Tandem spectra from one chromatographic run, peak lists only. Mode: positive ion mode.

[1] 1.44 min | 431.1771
57.0719, 1%
59.0635, 1%
83.0536, 1%
116.9670, 4%
134.9820, 1%
147.1164, 2%
149.0362, 1%
194.9944, 1%
195.0348, 13%
205.0400, 1%
215.1439, 2%
223.0538, 5%
237.0845, 20%
237.1132, 1%
243.0200, 4%
271.2009, 3%
279.1164, 2%
279.1309, 1%
280.1455, 1%
280.1623, 1%
312.3116, 1%
319.0320, 1%
319.0519, 3%
335.1785, 4%
373.2861, 1%
375.1120, 10%
375.1388, 1%
413.3105, 1%
413.3414, 1%
414.2974, 1%
431.1748, 100%

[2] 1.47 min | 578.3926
104.1077, 3%
184.0736, 14%
502.3271, 8%
520.3388, 100%
578.3882, 11%

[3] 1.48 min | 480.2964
62.0669, 1%
88.0787, 1%
95.0866, 1%
116.9681, 1%
137.1307, 1%
195.0390, 3%
207.0306, 2%
223.0582, 2%
257.0400, 1%
265.0158, 1%
265.2409, 1%
266.9948, 1%
281.0531, 6%
286.3283, 1%
306.2939, 1%
307.2840, 1%
308.2905, 1%
337.2722, 8%
338.2769, 7%
339.2799, 25%
355.0743, 1%
371.0936, 3%
417.3667, 1%
419.2377, 1%
419.2458, 1%
420.1624, 1%
445.3315, 2%
460.2669, 2%
462.2841, 17%
463.1062, 1%
463.1897, 1%
463.2136, 1%
463.3428, 1%
463.3583, 1%
463.3735, 1%
480.2966, 100%

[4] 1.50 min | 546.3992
86.0977, 2%
104.1080, 4%
124.9999, 5%
133.0868, 3%
184.0738, 100%
247.2054, 3%
291.2322, 5%
403.2313, 6%
528.3443, 11%
529.3707, 26%

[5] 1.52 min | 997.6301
184.0723, 10%
478.3269, 3%
496.3374, 60%
502.3343, 5%
518.3295, 4%
519.3202, 7%
520.3376, 100%
542.3249, 3%
994.4421, 2%
997.6266, 96%

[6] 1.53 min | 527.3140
59.0632, 100%
62.0603, 4%
86.1010, 5%
104.1073, 11%
133.0833, 20%
163.1457, 7%
184.0720, 23%
217.0181, 31%
219.1756, 14%
236.9921, 11%
238.9919, 11%
239.0046, 45%
240.1020, 10%
299.0092, 21%
313.2711, 32%
318.1852, 13%
319.2031, 13%
327.2043, 22%
328.2094, 42%
385.2704, 6%
386.2712, 23%
386.2939, 11%
407.1942, 26%
431.1836, 32%
455.1939, 16%
467.2029, 83%
467.2759, 12%
468.2397, 16%
468.2781, 40%
478.2747, 12%
478.3503, 16%
497.7770, 8%
502.3258, 29%
509.2833, 57%
510.3944, 8%
520.3506, 13%

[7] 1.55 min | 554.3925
184.0731, 52%
478.3281, 5%
496.3393, 100%
554.3922, 10%

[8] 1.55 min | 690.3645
184.0732, 33%
478.3348, 4%
496.3389, 100%
630.1846, 6%
690.3677, 19%

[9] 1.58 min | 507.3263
104.1077, 1%
105.0715, 1%
146.9821, 1%
184.0725, 6%
195.0355, 3%
250.1117, 1%
267.1627, 1%
313.2678, 1%
366.2719, 2%
459.2508, 5%
462.2743, 1%
478.3315, 3%
490.2197, 2%
490.2421, 1%
496.3392, 13%
505.7326, 1%
507.3271, 100%

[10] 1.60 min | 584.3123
86.0978, 1%
89.0588, 1%
104.1087, 4%
133.0853, 1%
184.0743, 2%
195.0266, 1%
195.0419, 2%
196.0381, 1%
371.2242, 2%
372.0587, 1%
389.0633, 1%
390.0782, 1%
421.2186, 2%
479.3337, 1%
484.2083, 1%
496.3383, 4%
496.3597, 2%
497.3399, 18%
502.3374, 1%
524.3210, 2%
525.2375, 18%
531.4231, 1%
549.4522, 3%
567.4605, 1%
582.4630, 1%
584.3112, 100%

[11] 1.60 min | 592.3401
86.1002, 1%
104.1070, 4%
146.9807, 1%
184.0805, 2%
277.2161, 1%
292.2386, 2%
398.2242, 1%
409.2824, 2%
459.2521, 2%
496.3345, 3%
518.3224, 4%
533.2656, 38%
534.3054, 5%
547.3633, 2%
557.4163, 2%
557.4562, 4%
575.3964, 5%
575.4230, 3%
590.4434, 1%
592.3359, 100%

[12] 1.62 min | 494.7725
86.1045, 2%
104.1051, 20%
165.0245, 6%
183.0394, 25%
184.0740, 100%
184.0924, 15%
229.0023, 23%
258.1120, 11%
313.2688, 16%
313.2848, 4%
350.3165, 12%
374.9936, 4%
435.1540, 35%
435.1731, 58%
458.3776, 5%
476.3152, 10%
476.3506, 14%
477.2983, 40%
478.3332, 16%

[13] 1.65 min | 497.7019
60.0833, 2%
86.0980, 8%
87.1011, 2%
104.1080, 29%
105.1111, 11%
125.0001, 12%
166.0618, 4%
184.0733, 100%
185.0762, 48%
258.1100, 4%
259.1132, 2%
313.2723, 4%
314.2768, 11%
420.2571, 5%
479.3324, 67%
495.7558, 7%

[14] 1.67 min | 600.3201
104.1095, 5%
146.9828, 2%
313.2702, 2%
437.2050, 29%
459.2484, 37%
518.3220, 100%
540.2905, 8%
540.3112, 5%
600.3242, 67%

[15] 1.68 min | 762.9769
104.1076, 6%
184.0712, 1%
240.1026, 1%
313.2731, 1%
431.1863, 1%
478.2544, 1%
478.3317, 3%
485.7802, 1%
496.3363, 2%
510.3658, 1%
515.3129, 7%
534.2930, 3%
555.1723, 1%
585.1849, 1%
762.9785, 100%

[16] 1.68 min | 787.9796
104.1059, 15%
184.0712, 7%
356.9841, 5%
472.0717, 8%
481.1996, 2%
490.0946, 16%
496.3352, 13%
496.3586, 2%
510.3632, 10%
515.3027, 6%
518.3025, 2%
518.3532, 19%
534.2722, 13%
534.2948, 19%
535.2935, 8%
658.2740, 2%
728.2629, 12%
728.3097, 100%
728.3455, 18%
785.9371, 8%

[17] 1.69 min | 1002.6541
104.1080, 1%
184.0740, 1%
459.2386, 1%
459.2604, 1%
478.3266, 1%
496.3392, 15%
497.3542, 1%
510.3539, 1%
518.3230, 10%
534.3021, 2%
599.4340, 1%
755.0201, 1%
910.5266, 1%
991.6730, 50%
992.6762, 2%
1002.6565, 100%

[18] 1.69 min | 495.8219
86.0978, 5%
104.1086, 22%
124.9993, 8%
166.0627, 3%
184.0741, 100%
258.1131, 3%
313.2756, 8%
419.2575, 2%
478.3306, 36%

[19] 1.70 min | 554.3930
104.1077, 4%
184.0737, 18%
478.3293, 10%
496.3390, 100%
554.3928, 10%

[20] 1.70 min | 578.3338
104.1068, 15%
146.9814, 1%
164.9790, 1%
184.0719, 9%
203.0002, 1%
221.0048, 2%
236.9993, 1%
266.0658, 3%
313.2762, 2%
403.2156, 3%
415.2142, 2%
419.2567, 1%
459.2505, 9%
462.2633, 1%
462.2880, 3%
475.2150, 2%
478.3244, 4%
478.3397, 2%
480.2868, 2%
496.3407, 1%
502.3083, 1%
502.3329, 2%
502.3543, 1%
518.2723, 2%
518.3192, 19%
519.2468, 1%
519.2775, 2%
520.3343, 35%
526.3013, 4%
536.3170, 1%
560.3130, 1%
576.4642, 1%
578.3271, 100%

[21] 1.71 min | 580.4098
184.0732, 42%
504.3448, 4%
522.3543, 100%

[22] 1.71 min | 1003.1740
104.1077, 6%
184.0732, 7%
386.0568, 3%
459.2539, 8%
460.2600, 3%
478.3203, 3%
478.3434, 3%
496.3383, 51%
497.3417, 16%
510.3539, 4%
510.3777, 3%
518.3232, 35%
519.3224, 10%
755.4717, 5%
910.5435, 4%
991.6756, 96%
992.6717, 100%
999.9232, 4%
1000.4337, 3%

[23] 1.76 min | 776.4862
104.1080, 7%
184.0735, 2%
339.2820, 1%
431.1884, 1%
459.2522, 1%
478.2540, 1%
478.3277, 2%
486.2859, 1%
496.3467, 3%
497.3325, 1%
497.3451, 1%
498.7813, 1%
501.2618, 1%
504.2899, 1%
504.3505, 1%
515.3202, 1%
515.8088, 2%
518.3117, 2%
518.3228, 1%
522.3550, 3%
528.3129, 2%
528.3509, 1%
528.8138, 2%
528.8297, 1%
534.2877, 2%
544.3229, 1%
594.2941, 1%
616.1719, 3%
616.1884, 2%
617.1767, 17%
716.2909, 2%
716.3700, 1%
718.4482, 2%
776.4901, 100%

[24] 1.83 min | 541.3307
60.0847, 1%
86.0989, 2%
104.1079, 9%
118.9201, 1%
162.9480, 2%
184.0767, 3%
185.0812, 1%
192.9622, 1%
222.0220, 1%
236.9794, 1%
236.9881, 1%
240.0989, 2%
260.9240, 1%
286.9267, 1%
304.9509, 1%
316.9445, 1%
321.2139, 5%
328.2165, 1%
339.2932, 3%
440.8055, 1%
445.1857, 1%
445.2524, 1%
457.2072, 6%
475.2029, 2%
500.2043, 1%
501.2408, 1%
502.7839, 1%
504.2784, 5%
504.3489, 16%
505.4219, 1%
511.7952, 7%
522.3419, 1%
522.3654, 1%
523.3574, 1%
523.4305, 2%
541.3277, 100%

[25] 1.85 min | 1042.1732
104.1091, 2%
368.3486, 1%
485.2433, 1%
485.2706, 1%
496.3198, 1%
496.3435, 1%
504.3413, 2%
506.3631, 2%
518.3431, 1%
519.3229, 3%
520.3324, 4%
522.3558, 28%
523.3461, 3%
523.3657, 7%
536.3812, 2%
544.3420, 11%
545.3333, 3%
560.3209, 3%
625.4788, 2%
654.1177, 1%
781.5033, 1%
848.1700, 6%
1017.6556, 4%
1017.7027, 4%
1018.6516, 3%
1018.6860, 6%
1039.6005, 2%
1039.6545, 1%
1039.6887, 5%
1040.6166, 4%
1040.6543, 4%
1042.1792, 100%

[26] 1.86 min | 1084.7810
485.2656, 7%
544.3363, 100%
1084.7688, 63%

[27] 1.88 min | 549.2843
59.0622, 15%
184.0725, 7%
185.0774, 2%
195.0393, 1%
229.0077, 1%
435.1703, 2%
490.2558, 1%
491.2338, 1%
491.2595, 1%
493.2099, 1%
504.3332, 1%
531.3572, 1%
547.4948, 1%
547.5499, 1%
549.2841, 100%

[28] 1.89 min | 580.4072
104.1077, 3%
184.0741, 14%
504.3451, 9%
522.3561, 100%
580.4093, 11%

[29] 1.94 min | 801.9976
104.1073, 6%
176.0790, 3%
184.0766, 4%
339.2733, 1%
385.1417, 5%
386.1166, 11%
386.1402, 3%
399.2656, 1%
436.1677, 6%
503.3401, 6%
504.2619, 6%
504.3542, 8%
520.3130, 3%
522.0561, 3%
522.3471, 8%
532.3210, 8%
541.3239, 7%
544.3265, 10%
544.3622, 3%
608.4171, 7%
717.2885, 7%
741.4565, 8%
742.3227, 6%
742.3510, 25%
784.4978, 8%
784.5453, 8%
802.0001, 100%

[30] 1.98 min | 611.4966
104.1060, 4%
184.0734, 3%
277.2132, 3%
279.2315, 7%
280.2376, 6%
295.2262, 2%
327.1949, 2%
331.0505, 2%
355.0753, 4%
356.0757, 4%
374.3414, 2%
389.3411, 4%
390.3380, 5%
403.3488, 3%
404.3568, 5%
417.1586, 4%
417.2227, 3%
435.3498, 8%
436.3524, 8%
476.3788, 3%
504.3339, 3%
511.3445, 3%
511.3646, 5%
512.3619, 20%
512.4003, 2%
514.3363, 2%
522.4305, 4%
540.4498, 8%
549.3121, 8%
555.1326, 3%
558.4615, 43%
575.4841, 3%
576.4701, 100%
593.4809, 4%
594.4809, 57%

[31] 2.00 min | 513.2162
184.0745, 4%
185.0754, 2%
186.0766, 2%
232.9836, 2%
393.1782, 2%
457.1502, 100%
513.2177, 43%

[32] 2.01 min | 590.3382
100.1124, 5%
165.0310, 3%
183.0413, 7%
229.0027, 23%
379.1064, 5%
435.1683, 100%
473.2630, 3%
491.2309, 19%
532.3320, 5%
590.3362, 67%

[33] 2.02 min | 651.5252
59.0618, 100%
104.1050, 7%
184.0746, 83%
185.0756, 20%
195.0375, 49%
201.0482, 9%
217.0233, 6%
219.1700, 17%
253.0951, 14%
259.1731, 14%
411.0961, 22%
457.2997, 19%
457.3323, 23%
457.3588, 32%
468.1583, 5%
510.3691, 34%
511.3470, 64%
511.3700, 10%
532.3436, 20%
533.3414, 10%
539.1991, 45%
547.3198, 10%
593.3854, 11%
595.2485, 5%
601.1943, 21%
649.3625, 6%

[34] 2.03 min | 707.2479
217.0190, 7%
324.9072, 2%
427.0132, 22%
445.0218, 4%
457.1513, 100%
512.3589, 4%
513.2139, 48%
513.3467, 2%
513.3730, 3%
707.2454, 79%

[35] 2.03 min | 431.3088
116.9678, 3%
134.9764, 1%
195.0358, 10%
237.0841, 14%
237.1092, 1%
371.2036, 1%
385.3441, 1%
413.3434, 1%
431.3121, 100%

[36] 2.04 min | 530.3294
86.0996, 1%
104.1061, 7%
105.1092, 2%
118.9286, 1%
124.9989, 2%
184.0734, 12%
195.0320, 1%
215.1732, 2%
296.0513, 3%
327.2800, 6%
329.2871, 2%
336.1320, 2%
336.2368, 2%
358.3172, 2%
389.3004, 9%
389.3197, 6%
471.2745, 2%
474.1205, 6%
474.1426, 3%
492.3371, 1%
492.3584, 1%
493.3318, 4%
493.3538, 2%
494.3464, 1%
510.3836, 1%
512.3080, 5%
530.3304, 100%

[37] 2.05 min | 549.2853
59.0627, 17%
86.0961, 1%
104.1082, 4%
105.1115, 1%
125.0013, 1%
183.0398, 1%
184.0735, 13%
185.0764, 3%
195.0378, 1%
229.0023, 1%
435.1685, 4%
489.2256, 1%
490.2373, 6%
493.2325, 1%
531.3654, 8%
547.5231, 1%
547.5998, 1%
549.2888, 100%

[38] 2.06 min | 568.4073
104.1075, 4%
184.0732, 14%
492.3422, 7%
510.3546, 100%
568.4050, 12%

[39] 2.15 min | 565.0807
116.9677, 3%
195.0359, 26%
268.9505, 3%
310.9982, 5%
329.0069, 13%
353.0419, 3%
371.0545, 100%
433.1570, 4%
565.0809, 9%

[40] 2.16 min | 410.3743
57.0744, 1%
59.0626, 33%
71.0852, 2%
100.1121, 1%
113.1316, 3%
113.1419, 2%
115.0794, 1%
137.0728, 1%
149.0231, 56%
167.0286, 4%
167.0426, 2%
195.0401, 2%
216.1339, 2%
261.1491, 3%
279.1575, 10%
311.2578, 1%
375.2278, 1%
375.2607, 5%
393.2286, 25%
393.3159, 6%
410.3714, 100%

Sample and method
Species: Homo sapiens
Study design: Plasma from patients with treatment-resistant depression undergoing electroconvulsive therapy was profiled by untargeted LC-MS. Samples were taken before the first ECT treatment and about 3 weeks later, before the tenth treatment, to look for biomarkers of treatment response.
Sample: method: QTOF positive mode; clinical group: treatment-resistant depression; material: blood plasma; time: baseline before first ECT; treatment: electroconvulsive therapy
Dataset: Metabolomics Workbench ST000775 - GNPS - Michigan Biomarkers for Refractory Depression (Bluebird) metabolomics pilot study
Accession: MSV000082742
